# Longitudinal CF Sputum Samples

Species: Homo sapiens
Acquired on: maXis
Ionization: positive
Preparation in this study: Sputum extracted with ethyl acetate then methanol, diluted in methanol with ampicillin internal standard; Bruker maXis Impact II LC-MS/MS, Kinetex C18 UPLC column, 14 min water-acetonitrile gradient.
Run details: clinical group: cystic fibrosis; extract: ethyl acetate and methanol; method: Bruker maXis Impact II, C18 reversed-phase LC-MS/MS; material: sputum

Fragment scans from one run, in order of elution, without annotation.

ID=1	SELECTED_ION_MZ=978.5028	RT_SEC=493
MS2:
978.4991 <1000>,
264.2681 <237>,
631.6253 <170>,
632.6219 <164>,
956.7518 <156>,
614.6113 <153>,
731.3367 <145>,
955.7249 <139>,
282.2768 <133>,
184.0714 <127>,
366.1436 <110>,
361.2968 <106>,
630.6123 <106>,
957.7333 <104>,
276.1569 <103>,
623.3361 <103>,
313.1787 <100>,
111.1137 <99>,
266.1702 <97>,
933.7915 <97>,
154.1408 <93>,
307.2382 <93>

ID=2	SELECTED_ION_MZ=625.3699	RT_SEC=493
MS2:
622.0286 <1000>,
264.2678 <483>,
623.0341 <237>,
439.3420 <177>,
502.4935 <146>,
138.0527 <117>,
366.1478 <102>,
274.0983 <98>,
623.3314 <97>,
263.0760 <91>,
175.1527 <88>,
388.6953 <86>,
621.9620 <86>,
520.5015 <83>,
592.2599 <80>,
95.0824 <76>,
489.7397 <72>,
616.8600 <72>,
312.1078 <71>,
347.1750 <66>,
503.5006 <66>,
325.3094 <65>

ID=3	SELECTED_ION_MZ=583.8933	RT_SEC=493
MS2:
583.9020 <1000>,
264.2661 <437>,
118.0930 <359>,
175.1357 <348>,
265.2479 <240>,
274.0913 <220>,
299.1544 <220>,
295.1214 <215>,
186.0765 <213>,
389.2458 <204>,
167.0333 <201>,
204.0897 <201>,
137.0579 <199>,
580.8709 <199>,
354.0938 <197>,
331.2097 <194>,
564.3787 <183>,
117.0885 <181>,
179.0307 <181>,
326.2925 <172>,
580.3831 <167>,
87.0418 <165>

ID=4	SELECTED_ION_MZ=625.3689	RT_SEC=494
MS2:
622.0257 <1000>,
264.2668 <749>,
623.0319 <294>,
366.1402 <251>,
265.2653 <219>,
204.0871 <214>,
616.3597 <190>,
440.3483 <123>,
274.0873 <122>,
390.1022 <109>,
138.0537 <100>,
251.0842 <100>,
616.8741 <100>,
439.3431 <93>,
210.0769 <92>,
450.2793 <92>,
502.4958 <92>,
354.1225 <86>,
547.3703 <82>,
443.2666 <79>,
298.2605 <78>,
509.3756 <77>

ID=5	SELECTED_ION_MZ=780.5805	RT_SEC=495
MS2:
184.0723 <1000>,
389.3019 <112>,
146.9794 <66>,
387.2806 <43>,
185.0765 <35>,
392.2966 <35>,
361.2720 <31>

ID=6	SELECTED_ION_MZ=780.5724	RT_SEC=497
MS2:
184.0731 <1000>,
389.3031 <188>,
146.9797 <84>,
361.2721 <83>,
307.2638 <51>,
721.4690 <45>,
723.5048 <37>,
387.2858 <36>,
203.1789 <32>,
597.4762 <31>,
390.3102 <31>

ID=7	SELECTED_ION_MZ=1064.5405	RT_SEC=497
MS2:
1064.5437 <1000>,
520.4969 <287>,
204.0820 <205>,
521.5089 <112>,
570.2929 <101>,
747.4478 <96>,
510.2782 <93>,
359.1714 <90>,
340.6521 <81>,
727.5786 <80>,
403.2141 <77>,
711.5483 <76>,
682.5488 <75>,
460.9575 <73>,
683.5807 <73>,
780.6179 <73>,
474.1509 <72>,
897.5722 <72>,
799.3301 <69>,
1005.6442 <68>,
203.1780 <66>,
810.3782 <66>

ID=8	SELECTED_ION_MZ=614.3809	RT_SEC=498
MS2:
264.2677 <1000>,
138.0545 <722>,
520.5086 <442>,
168.0646 <432>,
204.0864 <389>,
502.4961 <195>,
366.1382 <191>,
186.0763 <190>,
265.2707 <162>,
521.5107 <137>,
282.2771 <116>,
503.4949 <87>,
126.0544 <67>,
139.0592 <62>,
169.0707 <60>,
522.5161 <59>,
490.4984 <56>,
144.0636 <48>,
252.2666 <41>,
140.0699 <41>,
504.5075 <41>,
367.1408 <36>

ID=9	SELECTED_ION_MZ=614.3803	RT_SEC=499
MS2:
264.2680 <1000>,
138.0548 <877>,
520.5082 <638>,
168.0645 <515>,
204.0867 <476>,
521.5103 <290>,
366.1375 <275>,
186.0759 <260>,
502.4974 <191>,
265.2694 <137>,
169.0691 <76>,
282.2792 <72>,
503.5005 <70>,
126.0534 <65>,
504.5138 <64>,
139.0564 <61>,
490.4943 <55>,
252.2680 <51>,
205.0927 <35>,
367.1470 <34>,
522.5061 <34>

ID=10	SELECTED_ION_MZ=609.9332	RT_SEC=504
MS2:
264.2664 <1000>,
204.0880 <889>,
117.0914 <804>,
233.1723 <527>,
520.5010 <444>,
175.1317 <442>,
168.0657 <425>,
366.1350 <424>,
389.2504 <405>,
502.4912 <400>,
138.0568 <337>,
255.1523 <288>,
563.3853 <280>,
447.2916 <274>,
279.1224 <267>,
313.2093 <241>,
442.3329 <226>,
244.1759 <210>,
313.2757 <196>,
371.2378 <196>,
505.3237 <196>,
425.3231 <193>

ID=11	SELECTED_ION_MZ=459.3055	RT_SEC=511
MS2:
459.3077 <1000>,
457.3486 <214>,
121.1033 <88>,
378.3098 <53>,
203.1950 <50>,
195.0019 <38>,
254.1536 <36>,
289.0559 <36>,
316.1391 <36>,
228.0177 <35>,
270.1499 <35>,
281.1272 <35>,
420.2656 <35>,
136.9255 <34>,
184.0678 <30>,
337.8787 <30>

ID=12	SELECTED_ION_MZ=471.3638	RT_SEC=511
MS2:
165.0880 <1000>,
181.1196 <469>,
325.2340 <291>,
167.1050 <60>,
122.0449 <51>,
182.1191 <35>,
109.0484 <32>

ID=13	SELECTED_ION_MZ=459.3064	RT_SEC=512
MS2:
459.3064 <1000>,
457.3477 <425>,
427.3272 <29>,
216.9823 <27>,
193.1176 <26>,
189.1165 <25>,
344.1975 <25>,
135.1188 <24>,
335.1699 <24>,
378.3114 <23>,
266.1808 <21>,
261.2427 <20>

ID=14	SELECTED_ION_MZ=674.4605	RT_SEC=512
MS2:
267.1243 <1000>,
323.1843 <919>,
433.1858 <523>,
184.0726 <473>,
415.1732 <438>,
324.1895 <295>,
489.2500 <275>,
471.2385 <271>,
545.3070 <182>,
268.1207 <176>,
527.2980 <175>,
528.3004 <140>,
434.1896 <106>,
219.1726 <101>,
416.1833 <94>,
546.3182 <83>,
490.2638 <59>,
472.2400 <48>,
129.0547 <45>,
149.0597 <45>,
603.3767 <42>,
583.3611 <41>

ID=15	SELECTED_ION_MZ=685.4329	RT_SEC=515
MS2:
685.4323 <1000>,
184.0737 <842>,
264.2688 <166>,
138.0549 <119>,
204.0858 <109>,
496.2748 <93>,
168.0648 <73>,
520.5067 <67>,
186.0820 <59>,
435.8036 <55>,
177.1573 <54>,
366.1403 <54>,
495.2616 <54>,
137.9948 <47>,
546.4385 <46>,
421.2701 <46>,
175.1211 <45>,
282.2830 <45>,
233.0342 <45>,
519.7928 <45>,
504.5310 <43>,
139.0553 <42>

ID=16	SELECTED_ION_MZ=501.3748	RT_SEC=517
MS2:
165.0880 <1000>,
499.2999 <767>,
181.1177 <488>,
325.2321 <187>,
253.1783 <137>,
326.2364 <117>,
150.1306 <109>,
199.0972 <107>,
249.1559 <99>,
361.2708 <94>,
109.1034 <84>,
125.0939 <80>,
166.0892 <77>,
213.0700 <76>,
107.0837 <75>,
91.0582 <74>,
179.1152 <73>,
501.3774 <72>,
151.0732 <71>,
319.1139 <69>,
159.1123 <68>,
121.0658 <60>

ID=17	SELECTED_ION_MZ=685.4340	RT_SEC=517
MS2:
184.0722 <1000>,
685.4323 <996>,
138.0566 <185>,
496.2728 <113>,
683.4373 <110>,
265.2737 <92>,
502.5106 <90>,
520.5084 <80>,
204.0841 <79>,
283.1168 <69>,
608.4318 <68>,
264.2821 <66>,
355.0809 <66>,
452.2731 <66>,
497.3890 <66>,
248.1624 <65>,
470.2659 <62>,
168.0690 <58>,
367.2247 <58>,
474.4197 <58>,
553.3394 <58>,
609.4244 <56>

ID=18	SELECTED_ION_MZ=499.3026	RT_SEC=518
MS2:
499.3008 <1000>,
165.0878 <108>,
197.0767 <106>,
181.1263 <76>,
361.2770 <75>,
236.1270 <67>,
165.1344 <59>,
203.0693 <56>,
97.0999 <50>,
339.2882 <45>,
149.0582 <43>,
415.3083 <42>,
236.1950 <42>,
255.1422 <39>,
179.1008 <35>,
306.8427 <35>,
119.0872 <34>,
208.1309 <33>,
188.1097 <33>,
325.2305 <33>,
150.0987 <30>,
279.1465 <30>

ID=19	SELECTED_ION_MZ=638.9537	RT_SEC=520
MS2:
581.2405 <1000>,
637.3047 <920>,
175.1307 <469>,
447.2903 <454>,
582.2393 <349>,
117.0887 <323>,
389.2549 <274>,
525.1723 <225>,
313.1948 <220>,
233.1729 <219>,
331.2189 <218>,
108.0864 <214>,
453.3524 <213>,
186.1267 <206>,
425.3121 <202>,
157.1205 <173>,
505.3286 <169>,
389.1947 <168>,
273.1855 <146>,
429.2888 <144>,
393.0898 <141>,
466.3387 <125>

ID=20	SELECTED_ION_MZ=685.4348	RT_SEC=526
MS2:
685.4348 <1000>,
184.0719 <682>,
362.1953 <100>,
608.3934 <89>,
607.4501 <70>,
609.4006 <65>,
629.4156 <65>,
609.4619 <61>,
238.2203 <59>,
110.0641 <59>,
496.2686 <59>,
250.2572 <56>,
360.1689 <54>,
250.1424 <51>,
319.1901 <50>,
662.6177 <49>,
140.1573 <48>,
351.2273 <45>,
259.0906 <45>,
499.9419 <44>,
594.8787 <44>,
683.4551 <44>

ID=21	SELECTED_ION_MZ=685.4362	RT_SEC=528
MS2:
685.4323 <1000>,
184.0743 <809>,
552.3450 <91>,
185.0737 <89>,
263.1988 <74>,
171.1151 <74>,
125.0964 <67>,
378.2035 <61>,
548.4130 <61>,
168.0724 <58>,
205.1049 <57>,
683.4280 <55>,
496.2649 <55>,
205.1447 <54>,
250.1501 <52>,
327.1836 <52>,
171.0660 <50>,
646.0923 <50>,
474.3772 <49>,
609.3836 <49>,
625.4716 <47>,
210.1156 <46>

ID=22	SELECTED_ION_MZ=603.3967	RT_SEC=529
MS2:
603.3947 <1000>,
543.3742 <190>,
544.3726 <169>,
334.1242 <108>,
313.1289 <103>,
540.3866 <97>,
313.1839 <87>,
435.2020 <80>,
491.2634 <80>,
521.3919 <80>,
241.0719 <77>,
542.3359 <77>,
341.3036 <76>,
372.2119 <74>,
269.2212 <73>,
210.0711 <70>,
325.2099 <68>,
335.1230 <68>,
184.0724 <63>,
348.2331 <63>,
367.1973 <63>,
279.1379 <62>

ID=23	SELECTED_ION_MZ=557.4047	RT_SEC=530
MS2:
557.4053 <1000>,
102.0923 <101>,
117.0990 <93>,
478.3242 <81>,
355.0616 <78>,
209.1133 <78>,
554.2540 <73>,
163.0741 <72>,
539.3965 <72>,
448.2836 <70>,
355.3445 <68>,
483.4438 <68>,
541.3896 <63>,
409.3197 <62>,
507.3615 <60>,
294.9816 <59>,
322.1991 <59>,
109.0970 <58>,
318.1652 <57>,
240.0824 <54>,
349.1860 <54>,
486.2428 <54>

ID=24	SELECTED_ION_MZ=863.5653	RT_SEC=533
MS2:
603.5299 <1000>,
184.0725 <655>,
604.5389 <412>,
520.5008 <114>,
387.2781 <100>,
177.1300 <99>,
283.0381 <99>,
341.3114 <96>,
778.5993 <95>,
439.1907 <91>,
595.3154 <87>,
167.1051 <86>,
794.5202 <86>,
422.1411 <83>,
149.1300 <82>,
570.4319 <80>,
135.1165 <76>,
602.5196 <76>,
497.2337 <73>,
299.1934 <72>,
323.2932 <72>,
709.6155 <69>

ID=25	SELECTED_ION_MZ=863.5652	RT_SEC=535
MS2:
603.5325 <1000>,
184.0730 <584>,
604.5392 <394>,
264.2633 <234>,
601.5191 <139>,
602.4807 <126>,
605.5248 <125>,
683.5250 <124>,
204.0856 <115>,
206.0560 <107>,
661.5395 <105>,
305.9752 <102>,
185.0758 <102>,
267.2731 <99>,
806.5743 <86>,
161.1294 <84>,
201.0692 <84>,
282.2817 <82>,
726.5548 <81>,
369.1899 <78>,
220.1340 <75>,
564.2230 <75>

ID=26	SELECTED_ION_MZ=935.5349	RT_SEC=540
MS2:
935.5364 <1000>,
291.1456 <141>,
229.1437 <130>,
395.3186 <123>,
286.9874 <105>,
765.5502 <100>,
931.5770 <91>,
344.2153 <89>,
115.0811 <87>,
211.1262 <80>,
673.5172 <80>,
571.3538 <76>,
933.7068 <75>,
764.5613 <74>,
664.4317 <72>,
95.0864 <70>,
573.3343 <69>,
451.2058 <67>,
876.6191 <64>,
255.1239 <63>,
666.4807 <63>,
668.3200 <63>

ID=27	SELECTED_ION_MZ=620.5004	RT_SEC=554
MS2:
104.1088 <1000>,
239.0905 <831>,
620.5073 <717>,
558.0051 <669>,
541.0077 <596>,
539.9945 <493>,
415.9784 <430>,
391.2574 <390>,
139.0546 <379>,
220.0835 <364>,
125.0187 <312>,
237.0840 <309>,
618.4509 <309>,
236.1250 <305>,
189.0037 <302>,
539.4105 <291>,
521.3896 <287>,
183.9448 <283>,
298.2024 <279>,
184.0749 <268>,
379.2071 <268>,
475.9974 <265>

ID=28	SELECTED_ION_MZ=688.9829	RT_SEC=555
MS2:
184.0727 <1000>,
233.1772 <105>,
389.2446 <89>,
313.1979 <88>,
117.0912 <72>,
686.4323 <69>,
447.2896 <59>,
185.0710 <59>,
175.1287 <56>,
273.1961 <51>,
603.4911 <48>,
157.1251 <43>,
464.3327 <43>,
563.3764 <43>,
97.1007 <41>,
309.1293 <41>,
331.2054 <41>,
680.4617 <39>,
505.3629 <39>,
168.0885 <38>,
215.1693 <38>,
506.3397 <37>

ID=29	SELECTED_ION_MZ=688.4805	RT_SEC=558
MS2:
184.0732 <1000>,
445.1839 <330>,
446.1877 <106>,
685.4445 <95>,
501.2448 <89>,
686.4675 <86>,
447.1862 <67>,
343.2262 <53>,
117.0886 <52>,
233.1735 <47>,
549.4897 <43>,
99.0757 <41>,
686.5319 <41>,
505.3346 <40>,
502.2494 <39>,
291.2162 <39>,
429.2717 <36>,
349.3140 <34>,
340.2941 <33>,
563.3693 <33>,
350.2482 <33>,
115.0776 <32>

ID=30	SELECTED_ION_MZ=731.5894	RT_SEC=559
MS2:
184.0725 <1000>,
339.2891 <148>,
392.2956 <44>,
589.5471 <43>,
340.2917 <37>,
591.5706 <32>,
185.0765 <32>

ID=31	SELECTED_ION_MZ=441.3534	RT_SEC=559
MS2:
441.3546 <1000>,
328.1844 <151>,
298.1698 <97>,
199.0337 <95>,
185.2064 <87>,
222.1102 <72>,
125.0204 <66>,
242.0086 <65>,
221.0600 <63>,
423.2219 <61>,
167.0273 <58>

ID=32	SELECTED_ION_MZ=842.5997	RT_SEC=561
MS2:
184.0738 <1000>,
842.6080 <289>,
839.6592 <147>,
784.5344 <141>,
783.5169 <128>,
785.5271 <98>,
787.5762 <82>,
639.5819 <77>,
363.1828 <71>,
321.1985 <66>,
185.0705 <65>,
146.9789 <62>,
659.5346 <61>,
318.2504 <56>,
164.0039 <54>,
477.1916 <52>,
707.4816 <52>,
575.5069 <51>,
121.1005 <50>,
424.1934 <47>,
625.3053 <47>,
149.0944 <46>

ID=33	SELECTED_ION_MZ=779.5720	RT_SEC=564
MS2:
184.0728 <1000>,
389.3034 <338>,
361.2719 <257>,
392.2939 <164>,
387.2862 <162>,
640.5726 <129>,
723.4863 <84>,
775.6386 <83>,
363.2805 <83>,
385.2670 <81>,
641.5874 <80>,
185.0781 <77>,
776.6320 <71>,
390.2984 <71>,
337.2817 <67>,
777.5911 <65>,
386.2759 <63>,
637.5596 <58>,
635.5558 <56>,
725.5552 <55>,
636.5419 <54>,
639.5663 <54>

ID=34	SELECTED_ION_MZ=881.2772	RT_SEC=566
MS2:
184.0737 <1000>,
473.1033 <327>,
878.6874 <294>,
471.1045 <225>,
185.0781 <157>,
879.7090 <121>,
531.3959 <108>,
696.5826 <87>,
603.5418 <68>,
726.5714 <68>,
187.0617 <63>,
877.6864 <59>,
817.5708 <57>,
370.2603 <55>,
275.2003 <55>,
879.5366 <55>,
610.2396 <50>,
620.5173 <50>,
697.6837 <50>,
760.5555 <50>,
667.4017 <47>,
399.3232 <46>

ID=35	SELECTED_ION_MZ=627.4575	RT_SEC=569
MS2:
308.1492 <1000>,
266.1391 <296>,
216.1383 <216>,
326.1631 <138>,
466.3454 <112>,
401.2407 <111>,
244.1382 <103>,
234.1526 <100>,
252.1588 <92>,
281.1664 <92>,
138.0633 <89>,
174.1280 <88>,
222.1506 <85>,
284.0325 <82>,
139.0691 <81>,
311.1570 <80>,
247.0920 <79>,
290.1428 <79>,
363.1936 <78>,
418.1317 <78>,
304.7491 <73>,
284.1495 <73>

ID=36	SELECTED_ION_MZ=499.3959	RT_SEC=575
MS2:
499.3946 <1000>,
195.1009 <102>,
126.0049 <77>,
124.1171 <63>,
185.0753 <60>,
137.0976 <47>,
164.1549 <45>,
482.3571 <41>,
223.0947 <37>

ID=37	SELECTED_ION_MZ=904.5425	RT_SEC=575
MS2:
184.0730 <1000>,
904.5308 <973>,
901.6812 <182>,
902.6812 <129>,
295.1791 <119>,
340.1695 <118>,
492.2910 <103>,
479.2641 <101>,
788.0400 <100>,
513.2567 <88>,
364.1764 <87>,
478.2555 <87>,
725.5342 <85>,
756.5414 <84>,
409.2263 <77>,
416.2795 <77>,
396.1757 <76>,
149.0228 <72>,
195.1201 <71>,
726.5353 <68>,
727.5633 <62>,
808.5570 <62>

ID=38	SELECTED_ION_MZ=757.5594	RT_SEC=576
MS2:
184.0731 <1000>,
757.5527 <88>,
185.0758 <43>,
697.4734 <37>,
698.4801 <30>

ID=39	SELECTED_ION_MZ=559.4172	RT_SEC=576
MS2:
177.0888 <1000>,
193.1196 <348>,
309.2106 <155>,
237.1458 <80>,
441.3154 <74>,
413.2927 <69>,
337.2404 <60>,
541.3773 <56>,
181.1204 <55>,
197.0816 <53>,
208.1017 <52>,
281.1869 <52>,
337.2116 <51>,
178.0930 <49>,
93.0677 <49>,
203.0161 <48>,
297.2072 <48>,
469.2757 <48>,
194.1123 <47>,
398.2864 <47>,
443.3191 <45>,
223.0871 <45>

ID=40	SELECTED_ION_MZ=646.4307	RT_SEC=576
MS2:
646.4310 <1000>,
586.4069 <168>,
587.4166 <160>,
280.1555 <150>,
207.1439 <128>,
225.1080 <89>,
216.0963 <81>,
535.3126 <79>,
262.2581 <68>,
474.2877 <67>,
534.2946 <58>,
241.1181 <58>,
154.0874 <56>,
281.1606 <55>,
391.3728 <52>,
391.2037 <50>,
370.1482 <47>,
443.0763 <47>,
307.1799 <45>,
298.1694 <44>,
292.1560 <43>,
344.1696 <42>

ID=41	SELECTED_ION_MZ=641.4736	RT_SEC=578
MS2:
280.1536 <1000>,
234.1463 <389>,
262.1458 <269>,
281.1559 <142>,
207.1376 <134>,
235.1507 <86>,
477.3224 <85>,
478.3200 <66>,
639.4303 <50>,
263.1421 <49>,
298.1594 <47>,
278.1317 <45>,
410.3046 <42>,
135.0885 <42>,
320.1516 <39>,
176.1439 <38>,
189.1243 <36>,
282.1550 <33>,
246.1488 <33>

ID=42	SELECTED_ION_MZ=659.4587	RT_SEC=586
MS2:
659.4628 <1000>,
353.2034 <160>,
334.1245 <102>,
417.2745 <100>,
599.4279 <98>,
184.0714 <83>,
547.3376 <82>,
600.4434 <65>,
269.1576 <63>,
577.4616 <62>,
354.2093 <46>,
271.1584 <45>,
357.2435 <44>,
465.3351 <44>,
228.1996 <42>,
262.1126 <40>,
531.2814 <39>,
466.3316 <38>,
333.1383 <36>,
575.4354 <36>,
224.1475 <35>,
222.0934 <33>

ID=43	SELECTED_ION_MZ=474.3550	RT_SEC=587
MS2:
474.3508 <1000>,
362.2277 <373>,
249.0674 <105>,
305.1290 <71>,
197.0770 <63>,
417.2527 <62>,
169.0852 <50>,
363.2382 <47>,
183.0686 <47>,
151.0737 <45>,
168.1022 <44>,
418.2630 <43>,
121.0624 <38>,
168.1173 <38>,
210.1131 <38>,
99.0808 <36>,
250.1009 <35>,
306.1335 <33>,
233.0863 <31>,
362.1922 <31>,
216.0966 <29>,
135.1166 <29>

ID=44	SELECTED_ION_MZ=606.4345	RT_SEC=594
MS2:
276.1587 <1000>,
258.1476 <849>,
606.4398 <625>,
235.1322 <436>,
434.2841 <416>,
322.1631 <413>,
217.1219 <389>,
336.1778 <304>,
364.1737 <298>,
277.1671 <294>,
494.2969 <269>,
435.2866 <228>,
337.1825 <162>,
190.1219 <133>,
263.1292 <127>,
161.1423 <118>,
365.1801 <117>,
496.3064 <109>,
189.1257 <103>,
191.1271 <103>,
259.1426 <85>,
173.1277 <83>

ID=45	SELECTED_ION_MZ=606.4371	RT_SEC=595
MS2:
276.1595 <1000>,
434.2899 <701>,
322.1643 <674>,
606.4365 <626>,
258.1515 <582>,
235.1327 <525>,
336.1784 <447>,
217.1228 <413>,
364.1777 <334>,
277.1620 <308>,
189.1285 <230>,
259.1512 <199>,
494.3094 <162>,
337.1815 <159>,
435.2934 <135>,
218.1278 <130>,
323.1729 <130>,
294.1690 <127>,
236.1341 <119>,
234.1451 <107>,
190.1235 <106>,
304.1510 <102>

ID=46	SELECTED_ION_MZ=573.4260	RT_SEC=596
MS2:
177.0876 <1000>,
573.4204 <880>,
193.1221 <302>,
461.3038 <214>,
248.0852 <211>,
331.2351 <187>,
223.1275 <154>,
247.1033 <149>,
296.2060 <140>,
427.3038 <126>,
178.0946 <116>,
428.3068 <114>,
259.0953 <110>,
151.0775 <109>,
297.1322 <102>,
241.0666 <96>,
360.2246 <84>,
283.1183 <80>,
359.2213 <79>,
287.1702 <78>,
445.3045 <77>,
178.0589 <73>

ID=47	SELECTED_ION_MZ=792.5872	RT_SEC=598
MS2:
184.0731 <1000>,
733.5123 <163>,
792.5835 <123>,
734.5169 <70>,
185.0764 <62>,
735.5251 <53>,
146.9824 <48>,
790.6250 <32>

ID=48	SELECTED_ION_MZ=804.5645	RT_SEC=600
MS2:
184.0728 <1000>,
625.5112 <162>,
749.5024 <158>,
146.9821 <127>,
621.4841 <107>,
185.0759 <82>,
264.2646 <55>,
745.4689 <53>,
361.2709 <51>,
599.4982 <48>,
622.4859 <47>,
626.5211 <41>,
603.5297 <39>,
745.5096 <38>,
86.0963 <37>,
387.2856 <32>

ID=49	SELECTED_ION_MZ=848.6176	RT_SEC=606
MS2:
184.0733 <1000>,
250.2518 <349>,
506.4906 <286>,
507.4915 <129>,
488.4762 <83>,
830.5954 <74>,
264.2685 <71>,
268.2677 <69>,
846.6235 <53>,
185.0770 <43>,
146.9816 <35>,
265.2729 <34>,
476.4856 <32>,
668.5405 <32>,
251.2485 <31>

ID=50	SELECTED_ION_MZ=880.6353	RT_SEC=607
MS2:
184.0726 <1000>,
556.5262 <655>,
538.5140 <496>,
557.5287 <280>,
185.0756 <125>,
876.6910 <110>,
539.5274 <106>,
300.2885 <81>,
538.5646 <64>,
185.0980 <48>,
878.7037 <47>,
521.5038 <46>,
282.2771 <45>,
520.5033 <45>,
718.6262 <45>,
540.5316 <45>,
539.5807 <40>,
817.6003 <37>,
264.2690 <35>,
383.1184 <34>,
256.2632 <33>,
877.6898 <33>

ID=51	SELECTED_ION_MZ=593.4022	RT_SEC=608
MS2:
593.4012 <1000>,
213.0757 <330>,
481.2771 <243>,
591.3926 <196>,
533.3729 <101>,
211.0621 <82>,
168.0817 <76>,
167.0724 <70>,
169.0808 <70>,
229.0736 <69>,
421.2540 <65>,
590.4323 <64>,
86.0956 <63>,
369.1453 <61>,
483.2755 <60>,
266.2712 <58>,
171.1567 <57>,
482.2784 <55>,
479.2558 <54>,
531.3613 <54>,
267.1331 <52>,
507.4187 <49>

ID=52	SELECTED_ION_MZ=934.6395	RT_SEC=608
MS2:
693.3634 <1000>,
527.2982 <903>,
471.2371 <853>,
637.3007 <748>,
749.4250 <671>,
581.2382 <616>,
415.1755 <424>,
750.4262 <407>,
638.3054 <397>,
694.3645 <375>,
934.6387 <309>,
731.4155 <279>,
639.4250 <276>,
582.2360 <229>,
675.3501 <228>,
472.2430 <161>,
676.3516 <161>,
528.3057 <161>,
563.2239 <147>,
639.3103 <135>,
640.4253 <132>,
583.3690 <121>

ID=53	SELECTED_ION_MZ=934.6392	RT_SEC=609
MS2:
527.2952 <1000>,
637.2965 <726>,
693.3597 <612>,
749.4244 <581>,
471.2367 <492>,
528.3055 <331>,
581.2352 <315>,
694.3653 <312>,
750.4288 <299>,
934.6342 <258>,
415.1751 <243>,
638.3062 <214>,
731.4155 <209>,
675.3511 <207>,
472.2378 <206>,
619.2919 <206>,
639.4235 <156>,
732.4127 <145>,
583.3552 <134>,
563.2275 <130>,
582.2381 <130>,
676.3632 <100>

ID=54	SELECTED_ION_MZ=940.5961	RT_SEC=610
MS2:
940.6014 <1000>,
602.5868 <106>,
233.1768 <92>,
926.6743 <90>,
582.2387 <74>,
417.1757 <64>,
413.2382 <64>,
621.2875 <61>,
255.2386 <60>,
678.3822 <58>,
580.3007 <54>,
404.2129 <53>,
529.3008 <53>,
938.5696 <53>,
466.2400 <51>,
808.5377 <50>,
926.7976 <50>,
264.2738 <48>,
524.2526 <48>,
464.2225 <47>,
507.1945 <47>,
583.3136 <47>

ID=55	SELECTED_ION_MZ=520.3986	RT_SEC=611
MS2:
250.1437 <1000>,
520.3961 <401>,
278.1378 <285>,
296.1492 <231>,
408.2733 <217>,
251.1478 <193>,
191.1069 <181>,
232.1340 <174>,
149.0950 <101>,
209.1192 <85>,
409.2784 <77>,
190.1222 <74>,
181.1254 <61>,
208.1300 <60>,
163.1126 <54>,
150.0992 <41>,
188.1041 <37>,
237.1121 <36>,
182.1245 <35>,
208.0547 <33>,
222.1450 <32>

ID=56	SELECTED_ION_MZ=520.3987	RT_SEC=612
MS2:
250.1432 <1000>,
520.4000 <517>,
278.1376 <339>,
251.1460 <278>,
191.1069 <270>,
232.1308 <240>,
190.1235 <167>,
408.2704 <150>,
296.1467 <149>,
279.1391 <134>,
149.0959 <90>,
237.1099 <49>,
149.1221 <48>,
210.1218 <47>,
252.1427 <41>,
209.1168 <39>,
219.0978 <37>,
409.2861 <36>,
135.1141 <35>,
518.4280 <35>,
163.1131 <35>,
208.1333 <35>

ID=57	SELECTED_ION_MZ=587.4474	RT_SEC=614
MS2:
177.0885 <1000>,
193.1194 <331>,
309.2021 <172>,
469.3494 <157>,
281.1738 <150>,
441.3170 <137>,
178.0925 <126>,
337.2307 <115>,
211.0615 <86>,
221.1149 <78>,
213.0745 <50>,
193.0486 <48>,
325.2385 <40>,
442.3230 <34>,
147.0430 <33>,
310.2144 <32>

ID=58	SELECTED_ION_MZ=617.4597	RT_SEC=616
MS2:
177.0865 <1000>,
265.1771 <232>,
615.4831 <193>,
193.1174 <169>,
346.2183 <150>,
557.3943 <145>,
337.2366 <141>,
281.1719 <111>,
373.2137 <104>,
309.2047 <100>,
442.3053 <99>,
286.1852 <87>,
282.1710 <84>,
609.3765 <83>,
441.3242 <81>,
614.4524 <77>,
290.1825 <76>,
298.2032 <75>,
259.1623 <73>,
397.2988 <72>,
221.1156 <71>,
104.1061 <67>

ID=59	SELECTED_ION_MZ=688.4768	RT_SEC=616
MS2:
688.4759 <1000>,
184.0756 <363>,
251.0936 <185>,
686.4536 <161>,
308.1505 <155>,
325.1643 <113>,
632.4359 <104>,
516.3210 <102>,
686.5095 <95>,
210.1253 <71>,
253.1114 <67>,
628.4382 <67>,
626.4378 <61>,
496.3705 <60>,
290.1514 <54>,
185.0794 <53>,
411.3436 <50>,
307.2998 <49>,
336.2494 <49>,
250.1123 <48>,
454.3116 <48>,
215.1242 <48>

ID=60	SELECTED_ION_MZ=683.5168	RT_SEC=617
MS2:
308.1478 <1000>,
290.1397 <214>,
244.1300 <208>,
234.1455 <202>,
262.1391 <200>,
309.1591 <142>,
288.1249 <133>,
306.1270 <107>,
251.0896 <93>,
307.1421 <86>,
269.0981 <78>,
174.1406 <77>,
492.2355 <77>,
125.0018 <75>,
139.0717 <68>,
574.3301 <68>,
516.3245 <67>,
207.1337 <64>,
263.1429 <64>,
364.2068 <63>,
169.0865 <62>,
152.0436 <62>

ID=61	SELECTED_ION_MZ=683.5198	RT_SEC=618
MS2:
308.1494 <1000>,
309.1493 <216>,
290.1368 <185>,
217.1175 <112>,
326.1611 <110>,
262.1396 <91>,
280.1549 <79>,
291.1405 <61>,
251.1024 <59>,
279.1429 <52>,
215.1575 <48>,
324.1524 <48>,
364.2073 <48>,
272.1257 <47>,
289.1362 <43>,
141.1613 <43>,
261.1106 <43>,
245.1397 <42>,
98.0960 <42>,
132.0907 <38>,
234.1458 <38>,
175.0756 <37>

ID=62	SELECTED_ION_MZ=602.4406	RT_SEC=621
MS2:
602.4404 <1000>,
490.3138 <330>,
600.4205 <138>,
488.2974 <125>,
491.3179 <71>,
263.1945 <69>,
151.0773 <66>,
247.0113 <64>,
599.4272 <63>,
174.1035 <61>,
147.0468 <59>,
302.1203 <59>,
314.1667 <58>,
399.3298 <58>,
507.4057 <58>,
227.0976 <57>,
161.0645 <56>,
599.5050 <53>,
179.1084 <52>,
238.1124 <51>,
239.1574 <49>,
181.1226 <49>

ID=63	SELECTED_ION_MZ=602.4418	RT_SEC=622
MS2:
602.4388 <1000>,
600.4296 <196>,
490.3111 <185>,
489.3060 <86>,
491.3113 <83>,
488.3022 <64>,
180.9822 <50>,
227.0878 <48>,
272.1335 <48>,
332.1790 <45>,
251.0814 <44>,
212.0520 <42>,
282.1759 <41>,
150.0871 <34>,
282.1343 <33>,
135.0820 <32>,
451.2667 <32>,
305.1182 <32>,
547.3917 <32>,
410.2583 <30>,
190.1167 <30>,
219.1163 <29>
